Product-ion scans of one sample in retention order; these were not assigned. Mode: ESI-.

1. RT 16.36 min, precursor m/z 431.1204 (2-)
73.078:5 160.066:5 160.841:6 171.056:8 173.058:43 182.364:5 199.037:79 219.065:9 219.091:14 231.009:12 231.075:100 350.999:5 370.995:6 390.994:14 411.002:23 431.121:17

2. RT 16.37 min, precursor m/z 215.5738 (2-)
65.830:2 107.731:2 122.894:3 125.872:100 126.880:7 127.868:3 128.995:5 153.128:3 157.863:27 166.993:7 170.870:4 171.103:2 182.860:11 186.999:3 194.988:12 195.006:4 197.119:3 219.076:8

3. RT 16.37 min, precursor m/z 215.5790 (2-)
51.750:2 55.127:2 60.592:4 125.872:100 126.880:8 127.870:4 128.995:6 153.128:3 157.863:29 159.042:4 166.993:10 170.869:3 176.017:2 182.859:11 194.988:15 195.006:4 219.068:8

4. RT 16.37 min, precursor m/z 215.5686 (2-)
57.160:2 59.864:2 80.793:2 117.135:2 125.872:100 126.880:7 127.869:4 128.996:4 153.128:4 157.863:30 159.043:4 166.992:6 169.216:2 170.870:4 182.859:9 194.988:16 195.006:5 201.867:3 204.936:2 219.054:5 219.079:6

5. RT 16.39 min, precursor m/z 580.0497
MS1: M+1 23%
60.947:2 211.979:1 268.861:1 367.036:10 402.779:1 434.008:1 491.045:1 559.039:2 560.047:2 580.050:100

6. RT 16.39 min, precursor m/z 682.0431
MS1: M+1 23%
143.011:17 194.952:3 203.223:3 213.014:38 219.099:12 354.034:4 426.704:3 453.034:100 648.799:3 650.052:9 682.042:47

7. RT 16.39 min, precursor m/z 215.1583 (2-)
55.018:4 60.591:3 116.995:4 117.525:3 125.872:100 126.881:7 127.869:4 128.994:7 131.201:3 143.534:3 153.128:5 157.862:27 159.042:5 166.992:14 170.871:3 182.860:30 194.988:32 195.006:7 197.118:3 219.049:4 219.080:9 219.115:3

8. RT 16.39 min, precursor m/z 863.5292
117.055:35 140.121:35 219.076:100 296.357:34 360.181:36 535.693:38

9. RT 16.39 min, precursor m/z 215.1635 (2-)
51.995:3 60.590:6 62.636:4 74.532:3 116.995:4 122.893:4 125.872:100 126.880:7 127.870:5 128.995:8 153.129:7 157.863:29 159.042:8 166.993:21 175.002:3 182.859:32 194.987:34 195.006:6 197.119:4 215.165:7 219.063:6 219.088:8

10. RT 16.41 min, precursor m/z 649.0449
60.940:2 60.945:1 60.949:1 60.952:2 213.014:3 247.821:1 273.936:1 317.327:1 347.012:2 367.020:2 387.025:2 435.023:20 521.028:2 580.049:3 629.033:3 649.046:100

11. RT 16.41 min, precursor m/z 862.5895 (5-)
301.655:100 702.527:81 1432.009:46 3629.055:59

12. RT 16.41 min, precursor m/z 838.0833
77.991:36 301.697:47 729.388:38 838.080:100

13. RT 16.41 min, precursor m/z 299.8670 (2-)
60.656:3 68.995:8 112.985:24 115.226:3 136.891:3 175.941:3 187.942:7 217.372:16 219.845:24 221.842:49 221.866:3 222.850:3 228.903:4 230.902:4 242.919:3 246.869:10 248.866:23 260.885:12 261.893:53 262.882:29 263.890:100 299.867:5

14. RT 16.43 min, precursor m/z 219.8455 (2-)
60.945:1 125.873:1 129.867:2 143.898:2 158.885:1 159.893:2 160.842:18 184.876:1 187.888:1 201.834:2 201.879:1 202.887:2 219.845:100

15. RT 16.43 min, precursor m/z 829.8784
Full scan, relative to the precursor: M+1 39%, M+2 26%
116.881:22 218.979:100 247.784:22 433.774:24 501.242:23 829.872:100

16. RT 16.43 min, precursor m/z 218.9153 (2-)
60.951:17 60.955:7 61.987:9 108.989:7 129.866:12 130.889:9 132.990:10 142.897:14 154.992:13 157.885:7 158.892:19 159.893:13 160.842:100 170.987:25 171.003:7 174.990:56 175.038:13 178.992:30 190.992:17 198.982:39 199.000:32 201.835:11

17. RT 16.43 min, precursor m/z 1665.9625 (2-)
121.703:7 178.349:7 215.235:18 215.260:100 226.311:8 301.659:12 377.502:7 1505.958:11

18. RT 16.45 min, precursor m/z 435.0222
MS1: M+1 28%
60.946:1 327.007:3 347.012:2 374.987:1 395.008:1 415.025:2 435.023:100

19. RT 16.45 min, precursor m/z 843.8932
69.974:29 185.089:28 219.057:100 219.083:64 239.089:32 293.301:33 350.909:29 386.126:34 473.045:34 576.378:32 773.711:38

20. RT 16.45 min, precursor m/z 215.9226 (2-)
57.409:2 60.581:4 125.872:100 126.881:12 127.870:3 140.900:2 145.027:3 156.894:4 157.862:29 165.273:2 170.870:4 172.993:6 219.463:4 219.488:4

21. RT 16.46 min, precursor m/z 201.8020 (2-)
141.868:2 159.893:34 164.836:100 166.833:31 201.802:84 219.845:3

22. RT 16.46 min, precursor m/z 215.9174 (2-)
60.590:3 61.987:3 89.903:2 125.872:100 126.880:9 127.869:2 141.278:2 145.026:2 156.895:5 157.862:28 172.993:6 174.205:2 184.858:4 219.066:6

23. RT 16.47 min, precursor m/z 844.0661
60.067:45 108.133:41 844.061:100

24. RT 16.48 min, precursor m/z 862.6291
60.943:79 60.946:100 197.876:50 256.852:56 314.700:53 392.914:46 480.662:53 701.752:89 701.872:64

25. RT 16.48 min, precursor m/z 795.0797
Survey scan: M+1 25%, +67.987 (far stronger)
57.935:23 70.079:24 97.104:24 128.900:21 682.453:29 795.075:100

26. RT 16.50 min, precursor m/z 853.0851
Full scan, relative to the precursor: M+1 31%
60.948:23 79.950:9 86.073:12 213.015:19 215.020:100 215.046:77 224.759:10 225.884:13 301.708:23 745.460:12 853.086:95

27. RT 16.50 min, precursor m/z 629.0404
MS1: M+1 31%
56.009:1 60.944:3 60.948:2 83.974:1 271.163:1 347.015:2 547.288:1 609.036:1 629.040:100

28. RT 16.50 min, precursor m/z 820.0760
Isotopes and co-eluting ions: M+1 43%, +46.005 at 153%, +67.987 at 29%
60.944:26 60.947:16 61.987:11 70.064:12 91.931:13 287.256:13 702.431:21 820.074:100

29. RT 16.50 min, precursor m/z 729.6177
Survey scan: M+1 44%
60.944:100 60.947:50 269.100:48 301.706:96 516.673:43 703.026:71

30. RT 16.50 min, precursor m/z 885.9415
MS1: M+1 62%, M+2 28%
104.040:38 301.704:100 661.895:45 703.111:64

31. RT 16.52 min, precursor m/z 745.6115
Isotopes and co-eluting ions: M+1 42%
127.024:65 136.005:57 155.158:57 159.968:72 265.114:55 281.249:100 294.802:60 357.067:61 437.101:58 661.075:69

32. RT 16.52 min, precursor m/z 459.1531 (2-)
60.597:4 74.186:2 110.249:2 218.908:11 245.091:100 378.985:3 398.996:2 418.986:3 459.153:28

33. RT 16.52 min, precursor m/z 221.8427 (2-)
60.594:1 99.925:2 115.920:1 118.899:2 121.029:3 141.867:1 145.899:2 147.901:1 154.992:2 160.886:1 161.893:2 162.839:24 176.837:4 176.905:1 177.034:1 177.913:1 203.831:2 203.876:1 204.885:1 218.894:3 219.846:1 221.842:100

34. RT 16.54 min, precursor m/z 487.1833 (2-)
50.065:4 55.484:4 60.622:9 73.040:67 85.489:4 104.623:4 173.058:7 218.145:30 259.107:100 338.105:6 443.899:5 446.983:9 478.263:5 487.184:63

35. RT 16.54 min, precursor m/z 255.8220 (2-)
112.985:2 217.850:2 219.845:100

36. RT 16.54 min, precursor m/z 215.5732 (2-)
58.631:2 60.590:4 61.987:2 108.990:2 112.637:2 116.995:3 122.893:3 125.872:100 126.880:8 127.869:3 128.995:4 153.128:3 157.863:31 159.042:2 166.992:7 170.870:3 182.859:9 194.987:12 195.005:3 197.119:3 219.088:8

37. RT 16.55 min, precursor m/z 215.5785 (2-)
60.590:4 82.411:3 83.864:3 100.675:3 116.995:3 120.798:2 125.872:100 126.880:6 128.995:5 136.311:2 153.129:3 157.862:31 159.042:3 166.992:11 170.870:4 182.859:11 194.987:16 195.006:5 197.118:3 219.076:11

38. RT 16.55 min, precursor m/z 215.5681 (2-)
50.090:2 51.483:2 73.005:2 116.995:3 125.872:100 126.880:8 127.869:2 129.973:2 153.127:3 157.863:32 159.042:3 166.992:10 170.871:6 182.860:10 194.988:16 195.005:3 197.118:2 219.072:9

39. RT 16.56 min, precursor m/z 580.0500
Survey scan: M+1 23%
60.945:2 82.899:1 244.808:1 282.811:1 347.036:1 367.036:10 388.847:1 491.044:2 559.036:1 560.045:2 580.050:100

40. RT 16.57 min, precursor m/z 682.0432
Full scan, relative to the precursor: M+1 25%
58.065:3 60.942:10 92.995:4 143.011:18 213.014:38 229.011:6 233.833:4 239.011:5 452.967:7 453.034:100 649.040:4 650.055:11 682.043:54

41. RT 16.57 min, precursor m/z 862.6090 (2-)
60.592:28 82.972:20 108.976:20 192.144:19 219.094:100 302.853:23 501.217:22 504.895:20 524.867:21

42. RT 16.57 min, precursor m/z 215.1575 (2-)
60.591:5 86.631:3 88.965:3 116.995:5 125.873:100 126.880:6 128.995:7 140.439:3 153.090:3 153.128:6 157.863:31 159.043:7 166.992:19 170.870:4 171.102:4 175.000:3 182.859:26 194.988:31 195.006:6 197.118:4 219.076:7 219.101:5

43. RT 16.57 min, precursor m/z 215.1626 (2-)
107.465:3 111.250:3 115.921:3 116.306:3 116.995:5 125.872:100 126.880:6 127.869:3 128.202:3 128.995:6 145.691:3 153.128:7 157.863:26 159.043:6 166.992:19 170.871:4 182.860:29 194.988:34 195.008:8 197.118:4 215.166:6 219.077:14

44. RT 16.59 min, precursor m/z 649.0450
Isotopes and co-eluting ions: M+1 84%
51.975:1 60.949:2 60.952:2 77.012:1 128.169:1 128.934:1 213.015:3 347.014:2 387.025:2 435.023:17 435.083:2 580.051:3 629.040:3 649.046:100

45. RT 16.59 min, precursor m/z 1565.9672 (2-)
163.036:56 196.723:68 301.641:100 702.572:74 710.935:89 711.097:89

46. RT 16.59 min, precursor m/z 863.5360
203.179:34 213.014:100 435.017:38 515.617:38

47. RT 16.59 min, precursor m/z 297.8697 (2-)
125.873:3 134.894:6 218.097:9 219.846:43 228.903:5 242.919:5 246.869:22 259.896:3 260.885:26 261.893:100 277.994:2 297.869:3

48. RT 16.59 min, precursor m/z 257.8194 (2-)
218.087:3 219.845:45 221.842:100 257.819:2

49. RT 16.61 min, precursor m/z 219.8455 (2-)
60.593:1 129.867:3 143.898:1 158.885:1 159.894:2 160.842:19 160.891:1 161.855:1 184.876:2 187.889:1 201.835:2 202.887:1 219.845:100 237.856:1

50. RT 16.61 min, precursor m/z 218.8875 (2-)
60.593:11 61.987:19 132.990:18 142.897:14 152.996:10 154.992:20 157.885:14 158.893:29 160.842:100 170.987:31 174.990:71 175.038:9 178.994:42 179.009:13 184.877:14 190.993:24 198.268:12 198.981:53 198.999:53 201.835:16 202.886:12 203.600:11

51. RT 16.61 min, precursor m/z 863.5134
213.014:76 218.974:67 219.000:100 443.940:34

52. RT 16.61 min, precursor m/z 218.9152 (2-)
60.945:19 61.987:8 129.866:10 132.990:10 142.898:8 146.091:7 154.992:14 157.885:10 158.894:16 159.894:7 160.842:100 170.987:19 174.990:49 175.038:13 178.992:30 184.877:8 190.993:19 198.982:30 198.999:34 199.018:11 201.835:11 201.879:10

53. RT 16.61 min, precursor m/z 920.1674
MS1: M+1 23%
93.875:44 189.890:51 240.747:60 301.714:100 313.842:53 672.648:58 702.758:73 905.817:55

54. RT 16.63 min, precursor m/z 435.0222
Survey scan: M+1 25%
301.702:1 327.007:2 347.013:2 354.984:1 367.017:1 395.004:1 415.014:2 435.023:100

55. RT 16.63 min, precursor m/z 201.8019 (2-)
159.893:33 164.836:100 166.833:32 201.802:82 219.846:3

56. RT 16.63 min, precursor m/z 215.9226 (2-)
60.591:3 61.987:4 122.893:3 125.872:100 126.880:9 155.886:3 157.863:29 170.870:2 172.992:5 189.715:2 219.070:11

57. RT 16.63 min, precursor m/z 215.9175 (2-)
57.854:2 60.946:4 61.987:4 100.159:2 125.872:100 126.880:7 127.869:3 156.894:3 157.862:29 170.871:3 172.992:6 184.858:3 196.215:2

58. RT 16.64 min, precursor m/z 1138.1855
465.203:14 704.545:32 704.673:21 949.781:14 957.945:15 1138.182:100

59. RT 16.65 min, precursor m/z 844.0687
128.839:82 258.109:73 301.703:100 376.959:77 451.100:79 473.126:87

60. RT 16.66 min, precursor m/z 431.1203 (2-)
53.013:5 57.008:7 58.025:5 58.676:5 60.945:16 75.613:5 78.960:4 79.038:5 108.417:6 154.229:5 169.641:5 173.058:46 199.037:72 231.010:8 231.075:100 262.990:5 277.505:5 350.986:7 370.989:8 390.992:21 411.005:24 431.120:13

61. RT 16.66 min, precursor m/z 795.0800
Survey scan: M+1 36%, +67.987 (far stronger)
60.939:77 60.943:67 72.924:35 372.736:35 409.318:34 592.806:39 611.269:36 701.468:49 795.077:100

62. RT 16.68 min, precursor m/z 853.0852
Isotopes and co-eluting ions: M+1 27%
60.947:10 60.950:14 213.013:11 215.024:100 248.737:7 338.166:9 648.904:7 783.001:7 787.975:9 853.092:71

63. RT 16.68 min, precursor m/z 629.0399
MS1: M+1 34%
60.946:5 412.984:2 501.013:2 609.032:2 629.040:100

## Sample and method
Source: Danio rerio
Mass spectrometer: Thermo Q Exactive HF-X Orbitrap
Sample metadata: time: 4 weeks; genotype: wild type; material: muscle; method: reversed phase C18, positive/negative switching, lipidomics; chromatography: Reversed phase; ACQUITY UPLC BEH C18 (100 x 2.1mm,1.7um)
Study: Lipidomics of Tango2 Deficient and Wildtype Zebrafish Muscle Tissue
